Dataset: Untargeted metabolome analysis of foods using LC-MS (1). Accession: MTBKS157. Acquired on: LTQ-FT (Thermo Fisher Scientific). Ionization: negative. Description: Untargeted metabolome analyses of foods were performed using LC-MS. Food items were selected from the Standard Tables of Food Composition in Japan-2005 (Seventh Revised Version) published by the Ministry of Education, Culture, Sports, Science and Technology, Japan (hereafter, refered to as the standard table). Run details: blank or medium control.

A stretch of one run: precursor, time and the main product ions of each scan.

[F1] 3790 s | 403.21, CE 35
mz:185.37 int:5
mz:204.97 int:4
mz:219.22 int:18
mz:238.93 int:5
mz:247.04 int:19
mz:271.25 int:26
mz:285.61 int:5
mz:289.22 int:11
mz:291.14 int:15
mz:301.52 int:6
mz:303.17 int:25
mz:306.99 int:11
mz:309.32 int:9
mz:329.28 int:7
mz:339.49 int:24
mz:343.03 int:20
mz:345.02 int:18
mz:350.85 int:6
mz:357.10 int:67
mz:357.83 int:16
mz:359.02 int:38
mz:359.80 int:31
mz:367.27 int:35
mz:368.02 int:11
mz:369.32 int:9
mz:375.04 int:22
mz:383.59 int:14
mz:385.25 int:100
mz:386.20 int:12
mz:386.87 int:5

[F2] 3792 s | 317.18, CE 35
mz:281.20 int:17
mz:299.22 int:100

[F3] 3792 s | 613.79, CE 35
mz:242.58 int:16
mz:269.04 int:5
mz:273.05 int:14
mz:287.00 int:9
mz:427.56 int:5
mz:456.55 int:9
mz:462.40 int:7
mz:517.29 int:21
mz:541.99 int:19
mz:550.09 int:8
mz:553.13 int:15
mz:566.97 int:62
mz:568.24 int:14
mz:569.04 int:15
mz:570.88 int:13
mz:577.79 int:7
mz:591.00 int:86
mz:595.18 int:100
mz:596.30 int:75
mz:598.64 int:76
mz:607.05 int:23

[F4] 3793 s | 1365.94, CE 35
mz:1143.31 int:21
mz:1282.94 int:29
mz:1322.72 int:100

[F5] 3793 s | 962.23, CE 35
mz:819.93 int:8
mz:825.22 int:63
mz:901.81 int:7
mz:916.00 int:12
mz:937.96 int:100
mz:944.52 int:83
mz:948.20 int:12
mz:952.82 int:45

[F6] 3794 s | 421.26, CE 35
mz:222.05 int:8
mz:283.27 int:7
mz:299.22 int:12
mz:304.10 int:5
mz:307.96 int:7
mz:315.37 int:8
mz:317.40 int:52
mz:325.32 int:30
mz:339.34 int:18
mz:340.92 int:6
mz:353.45 int:10
mz:357.95 int:7
mz:361.05 int:8
mz:373.09 int:28
mz:374.27 int:6
mz:375.12 int:79
mz:376.24 int:18
mz:376.89 int:10
mz:379.02 int:6
mz:379.86 int:13
mz:384.13 int:9
mz:386.05 int:18
mz:393.39 int:13
mz:394.29 int:18
mz:403.08 int:100
mz:406.23 int:13

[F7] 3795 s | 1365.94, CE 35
mz:1206.08 int:100
mz:1343.17 int:65

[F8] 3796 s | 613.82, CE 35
mz:285.92 int:16
mz:293.14 int:25
mz:331.98 int:14
mz:340.47 int:10
mz:416.09 int:14
mz:425.90 int:9
mz:472.16 int:19
mz:496.72 int:16
mz:498.64 int:28
mz:546.36 int:7
mz:553.34 int:19
mz:566.91 int:29
mz:567.78 int:34
mz:569.51 int:14
mz:573.78 int:12
mz:576.69 int:9
mz:577.47 int:34
mz:595.19 int:38
mz:595.98 int:100
mz:596.91 int:37
mz:613.61 int:12

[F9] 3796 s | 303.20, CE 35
mz:259.17 int:5
mz:285.21 int:100

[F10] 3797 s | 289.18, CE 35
mz:271.17 int:100

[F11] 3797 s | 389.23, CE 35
mz:200.98 int:5
mz:205.13 int:7
mz:216.92 int:6
mz:247.24 int:12
mz:257.30 int:8
mz:261.26 int:16
mz:275.28 int:8
mz:292.76 int:10
mz:294.01 int:8
mz:303.29 int:5
mz:321.27 int:7
mz:325.41 int:4
mz:327.36 int:12
mz:335.45 int:6
mz:339.22 int:5
mz:343.33 int:17
mz:345.39 int:17
mz:347.02 int:5
mz:353.14 int:14
mz:355.25 int:5
mz:360.41 int:7
mz:361.74 int:9
mz:371.24 int:100
mz:371.87 int:13
mz:373.49 int:5
mz:374.95 int:16

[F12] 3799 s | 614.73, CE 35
mz:209.19 int:17
mz:247.08 int:9
mz:387.30 int:23
mz:396.20 int:11
mz:414.14 int:10
mz:429.39 int:9
mz:451.07 int:22
mz:466.31 int:16
mz:469.01 int:63
mz:493.20 int:31
mz:528.87 int:33
mz:545.93 int:15
mz:553.00 int:25
mz:554.89 int:7
mz:557.60 int:10
mz:563.50 int:8
mz:568.30 int:16
mz:569.00 int:13
mz:569.99 int:16
mz:574.88 int:18
mz:578.03 int:29
mz:587.87 int:9
mz:596.15 int:29
mz:597.00 int:100
mz:598.17 int:30

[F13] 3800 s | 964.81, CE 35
mz:518.78 int:100
mz:928.90 int:34
mz:944.93 int:42
mz:949.46 int:30
mz:956.83 int:34

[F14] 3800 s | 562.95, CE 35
mz:217.94 int:6
mz:256.17 int:6
mz:309.97 int:7
mz:419.08 int:8
mz:433.91 int:8
mz:459.62 int:8
mz:462.85 int:6
mz:466.93 int:7
mz:469.13 int:16
mz:479.17 int:13
mz:492.23 int:11
mz:495.10 int:8
mz:499.98 int:5
mz:503.63 int:10
mz:509.59 int:11
mz:516.10 int:14
mz:517.37 int:58
mz:518.74 int:8
mz:521.30 int:11
mz:522.34 int:6
mz:527.02 int:14
mz:544.96 int:100
mz:547.07 int:10
mz:553.71 int:26

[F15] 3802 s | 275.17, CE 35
mz:257.26 int:100

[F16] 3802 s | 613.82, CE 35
mz:217.10 int:10
mz:296.82 int:26
mz:310.07 int:9
mz:346.99 int:11
mz:388.64 int:20
mz:413.40 int:28
mz:430.03 int:13
mz:473.93 int:9
mz:497.37 int:11
mz:503.43 int:12
mz:515.26 int:8
mz:516.77 int:16
mz:527.91 int:100
mz:528.89 int:25
mz:542.17 int:13
mz:544.82 int:32
mz:550.00 int:18
mz:552.17 int:28
mz:567.31 int:72
mz:568.19 int:42
mz:569.29 int:14
mz:570.00 int:4
mz:576.91 int:15
mz:578.19 int:17
mz:581.17 int:26
mz:594.92 int:59
mz:596.22 int:98
mz:598.68 int:12
mz:604.22 int:9

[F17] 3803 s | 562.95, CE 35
mz:227.20 int:16
mz:262.76 int:10
mz:293.08 int:67
mz:334.12 int:5
mz:365.07 int:5
mz:400.44 int:39
mz:407.47 int:9
mz:409.67 int:20
mz:439.37 int:21
mz:464.30 int:42
mz:471.86 int:46
mz:473.40 int:8
mz:481.25 int:14
mz:492.22 int:10
mz:495.07 int:27
mz:501.41 int:10
mz:514.80 int:7
mz:516.11 int:47
mz:517.15 int:100
mz:518.60 int:28
mz:519.31 int:26
mz:520.99 int:6
mz:527.18 int:23
mz:544.25 int:64
mz:545.15 int:42
mz:548.82 int:30
mz:553.25 int:31
mz:562.90 int:36

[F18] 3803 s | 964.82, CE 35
mz:618.18 int:16
mz:850.13 int:13
mz:874.37 int:41
mz:895.20 int:11
mz:896.59 int:15
mz:926.02 int:81
mz:934.78 int:100

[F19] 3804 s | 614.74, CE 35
mz:263.27 int:7
mz:326.33 int:13
mz:342.05 int:67
mz:366.08 int:27
mz:378.77 int:17
mz:390.41 int:15
mz:418.33 int:9
mz:448.05 int:9
mz:468.86 int:17
mz:480.24 int:11
mz:488.12 int:15
mz:493.02 int:43
mz:501.30 int:19
mz:503.23 int:10
mz:526.59 int:17
mz:527.40 int:41
mz:530.58 int:16
mz:541.70 int:41
mz:546.87 int:29
mz:549.14 int:14
mz:567.83 int:50
mz:570.95 int:23
mz:572.04 int:21
mz:575.93 int:15
mz:578.03 int:100
mz:594.48 int:20
mz:596.18 int:92
mz:597.14 int:36
mz:597.81 int:6
mz:605.99 int:82

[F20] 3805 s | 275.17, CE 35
mz:257.18 int:100

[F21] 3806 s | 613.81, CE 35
mz:301.11 int:11
mz:413.22 int:13
mz:421.29 int:6
mz:443.21 int:8
mz:490.82 int:18
mz:493.42 int:16
mz:509.96 int:10
mz:512.32 int:15
mz:517.84 int:10
mz:556.15 int:27
mz:556.88 int:18
mz:559.16 int:7
mz:567.26 int:100
mz:568.14 int:6
mz:569.91 int:18
mz:580.50 int:16
mz:581.38 int:58
mz:584.54 int:47
mz:595.02 int:16
mz:595.72 int:16
mz:596.82 int:6
mz:604.95 int:48

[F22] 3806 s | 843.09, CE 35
mz:560.39 int:75
mz:575.48 int:45
mz:656.84 int:17
mz:717.95 int:54
mz:730.34 int:14
mz:761.09 int:43
mz:778.35 int:19
mz:783.16 int:100
mz:811.67 int:22
mz:815.42 int:85
mz:824.70 int:49
mz:825.53 int:76

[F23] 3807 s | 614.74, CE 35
mz:203.20 int:11
mz:325.34 int:56
mz:386.27 int:16
mz:388.28 int:13
mz:400.58 int:22
mz:455.57 int:11
mz:460.29 int:13
mz:513.45 int:50
mz:518.53 int:67
mz:547.94 int:34
mz:554.64 int:93
mz:555.68 int:70
mz:568.02 int:58
mz:570.04 int:24
mz:571.47 int:16
mz:576.04 int:44
mz:578.49 int:100
mz:587.60 int:43
mz:596.13 int:56
mz:597.04 int:33
mz:598.05 int:52
mz:604.84 int:9

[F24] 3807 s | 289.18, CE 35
mz:271.22 int:100

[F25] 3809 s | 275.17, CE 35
mz:257.18 int:100

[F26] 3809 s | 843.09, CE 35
mz:443.68 int:11
mz:462.96 int:35
mz:632.01 int:53
mz:706.24 int:17
mz:721.60 int:50
mz:777.26 int:39
mz:779.86 int:48
mz:783.44 int:39
mz:797.23 int:16
mz:811.82 int:100
mz:814.35 int:30
mz:824.82 int:61

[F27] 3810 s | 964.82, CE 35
mz:393.14 int:38
mz:841.06 int:16
mz:878.87 int:27
mz:902.39 int:17
mz:946.56 int:100
mz:955.58 int:80

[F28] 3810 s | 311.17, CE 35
mz:182.98 int:83
mz:184.08 int:18
mz:198.07 int:8
mz:239.31 int:7
mz:247.26 int:4
mz:249.35 int:10
mz:266.99 int:21
mz:269.05 int:10
mz:274.93 int:12
mz:293.05 int:100
mz:293.86 int:11
mz:295.17 int:8
mz:311.20 int:6

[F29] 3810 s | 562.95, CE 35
mz:261.24 int:21
mz:265.16 int:6
mz:305.02 int:7
mz:322.54 int:31
mz:346.29 int:13
mz:347.11 int:7
mz:363.01 int:6
mz:373.40 int:6
mz:429.20 int:32
mz:452.18 int:6
mz:457.28 int:6
mz:467.47 int:17
mz:470.90 int:9
mz:472.40 int:25
mz:488.61 int:8
mz:495.14 int:36
mz:505.35 int:32
mz:516.70 int:24
mz:517.41 int:7
mz:519.09 int:36
mz:524.40 int:13
mz:540.86 int:15
mz:544.49 int:100
mz:545.21 int:12
mz:554.14 int:9
mz:554.76 int:13

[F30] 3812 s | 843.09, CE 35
mz:658.31 int:44
mz:672.24 int:100
mz:798.11 int:21
mz:814.89 int:57
mz:816.01 int:23
mz:820.17 int:62
mz:824.42 int:88
mz:833.61 int:62

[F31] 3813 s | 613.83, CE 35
mz:424.95 int:37
mz:440.20 int:7
mz:483.39 int:35
mz:515.96 int:10
mz:517.07 int:55
mz:517.71 int:90
mz:518.54 int:14
mz:520.22 int:12
mz:524.97 int:15
mz:528.33 int:12
mz:545.38 int:25
mz:546.01 int:16
mz:551.53 int:28
mz:559.74 int:15
mz:567.00 int:20
mz:568.40 int:60
mz:569.53 int:13
mz:570.32 int:23
mz:577.22 int:27
mz:578.19 int:12
mz:592.48 int:25
mz:595.47 int:93
mz:596.11 int:70
mz:603.83 int:100
mz:605.64 int:34

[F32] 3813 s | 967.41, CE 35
mz:634.99 int:23
mz:787.27 int:17
mz:806.57 int:4
mz:807.19 int:32
mz:895.01 int:24
mz:967.43 int:100

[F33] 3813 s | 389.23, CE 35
mz:144.90 int:7
mz:150.77 int:6
mz:161.03 int:11
mz:171.06 int:6
mz:173.05 int:14
mz:201.35 int:5
mz:204.96 int:6
mz:219.06 int:12
mz:229.02 int:7
mz:231.14 int:5
mz:253.10 int:7
mz:261.47 int:7
mz:289.05 int:8
mz:292.85 int:26
mz:294.15 int:5
mz:299.20 int:7
mz:300.99 int:5
mz:321.02 int:12
mz:339.41 int:19
mz:342.98 int:29
mz:344.93 int:7
mz:345.61 int:4
mz:351.28 int:4
mz:353.27 int:29
mz:355.34 int:19
mz:371.17 int:100
mz:372.09 int:12

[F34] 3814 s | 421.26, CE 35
mz:182.96 int:7
mz:191.09 int:8
mz:192.95 int:6
mz:247.23 int:15
mz:255.07 int:16
mz:278.96 int:16
mz:294.20 int:7
mz:323.47 int:9
mz:325.50 int:10
mz:339.27 int:5
mz:349.88 int:6
mz:353.39 int:7
mz:354.03 int:4
mz:354.99 int:9
mz:357.47 int:19
mz:363.59 int:5
mz:375.08 int:100
mz:379.21 int:4
mz:385.18 int:7
mz:386.15 int:13
mz:392.22 int:4
mz:394.36 int:23
mz:402.98 int:66
mz:403.81 int:14

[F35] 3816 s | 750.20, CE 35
mz:267.48 int:9
mz:370.68 int:61
mz:457.20 int:21
mz:555.22 int:5
mz:558.15 int:44
mz:563.50 int:4
mz:600.57 int:15
mz:638.25 int:13
mz:657.78 int:48
mz:662.30 int:22
mz:675.76 int:24
mz:703.99 int:48
mz:713.23 int:5
mz:714.43 int:100
mz:726.96 int:26
mz:732.07 int:23

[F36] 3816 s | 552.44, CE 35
mz:181.24 int:4
mz:203.63 int:6
mz:221.79 int:32
mz:253.88 int:14
mz:257.29 int:7
mz:260.10 int:9
mz:276.26 int:4
mz:336.28 int:12
mz:450.02 int:8
mz:454.23 int:30
mz:456.16 int:100
mz:457.05 int:14
mz:461.23 int:5
mz:464.98 int:6
mz:467.29 int:7
mz:488.97 int:6
mz:505.63 int:18
mz:506.30 int:38
mz:506.95 int:15
mz:508.03 int:15
mz:509.24 int:10
mz:513.99 int:9
mz:516.38 int:21
mz:523.98 int:13
mz:530.75 int:16
mz:534.34 int:9
mz:534.98 int:12
mz:535.96 int:11
mz:543.01 int:6
mz:552.74 int:17

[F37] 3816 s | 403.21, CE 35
mz:115.04 int:8
mz:142.98 int:6
mz:156.84 int:5
mz:171.14 int:5
mz:176.85 int:13
mz:188.96 int:14
mz:219.23 int:5
mz:230.80 int:5
mz:247.03 int:57
mz:261.08 int:6
mz:279.12 int:10
mz:289.40 int:13
mz:291.08 int:5
mz:307.06 int:14
mz:313.06 int:17
mz:314.00 int:12
mz:315.84 int:10
mz:323.16 int:11
mz:329.47 int:6
mz:335.35 int:11
mz:335.99 int:15
mz:339.32 int:25
mz:343.43 int:17
mz:345.33 int:9
mz:353.21 int:9
mz:357.17 int:100
mz:357.90 int:6
mz:359.06 int:21
mz:359.86 int:7
mz:365.93 int:10
mz:367.08 int:24
mz:373.00 int:25
mz:374.92 int:8
mz:380.64 int:6
mz:381.80 int:13
mz:385.31 int:78

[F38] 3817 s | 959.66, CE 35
mz:424.51 int:9
mz:731.44 int:11
mz:800.87 int:19
mz:804.93 int:29
mz:864.03 int:27
mz:913.11 int:100
mz:936.24 int:33
mz:936.90 int:65
mz:942.73 int:57

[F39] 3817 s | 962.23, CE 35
mz:877.92 int:13
mz:932.73 int:88
mz:947.78 int:34
mz:953.04 int:100

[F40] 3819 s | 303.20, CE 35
mz:285.23 int:100
